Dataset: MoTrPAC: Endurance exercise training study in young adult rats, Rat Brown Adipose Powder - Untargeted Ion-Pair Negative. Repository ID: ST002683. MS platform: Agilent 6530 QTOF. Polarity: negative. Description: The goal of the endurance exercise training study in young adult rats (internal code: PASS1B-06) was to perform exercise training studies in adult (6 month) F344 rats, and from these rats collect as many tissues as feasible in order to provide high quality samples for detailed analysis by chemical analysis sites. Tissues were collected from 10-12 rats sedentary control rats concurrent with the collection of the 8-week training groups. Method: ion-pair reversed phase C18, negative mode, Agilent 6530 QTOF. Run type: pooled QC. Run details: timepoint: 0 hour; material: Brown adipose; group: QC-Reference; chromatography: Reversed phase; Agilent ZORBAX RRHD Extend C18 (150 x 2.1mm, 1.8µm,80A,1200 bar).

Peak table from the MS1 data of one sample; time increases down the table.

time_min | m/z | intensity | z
14.60 | 961.987 | 2.0e3 | -
14.62 | 227.194 | 4.0e3 | -
14.62 | 397.292 | 2.4e3 | -
14.62 | 738.035 | 2.4e3 | -
14.62 | 62.985 | 2.3e3 | -
14.62 | 1132.996 | 2.1e3 | -
14.64 | 323.159 | 7.2e3 | 1
14.64 | 1064.427 | 4.6e3 | -
14.64 | 614.361 | 4.5e3 | -
14.64 | 754.499 | 4.3e3 | -
14.64 | 527.311 | 3.1e3 | -
14.64 | 602.313 | 2.5e3 | -
14.64 | 497.298 | 2.3e3 | -
14.64 | 631.290 | 2.2e3 | -
14.64 | 776.480 | 2.2e3 | -
14.64 | 745.446 | 2.0e3 | -
14.64 | 917.986 | 1.9e3 | -
14.64 | 826.531 | 1.9e3 | -
14.65 | 557.412 | 7.6e3 | 1
14.65 | 1155.157 | 6.8e3 | 1
14.65 | 374.152 | 4.3e3 | -
14.65 | 565.316 | 3.1e3 | -
14.65 | 554.437 | 2.7e3 | -
14.65 | 293.171 | 2.5e3 | -
14.65 | 411.081 | 2.5e3 | -
14.65 | 475.159 | 1.8e3 | -
14.67 | 752.473 | 4.3e3 | -
14.67 | 478.134 | 2.4e3 | -
14.67 | 609.310 | 2.1e3 | -
14.67 | 1150.405 | 2.1e3 | -
14.67 | 601.409 | 1.9e3 | -
14.69 | 734.395 | 5.3e3 | -
14.69 | 685.416 | 3.5e3 | -
14.69 | 572.301 | 2.0e3 | -
14.70 | 275.161 | 3.4e3 | -
14.70 | 637.342 | 2.7e3 | -
14.70 | 626.331 | 2.4e3 | -
14.70 | 586.317 | 1.8e3 | -
14.72 | 1092.010 | 2.2e3 | -
14.72 | 528.463 | 2.0e3 | -
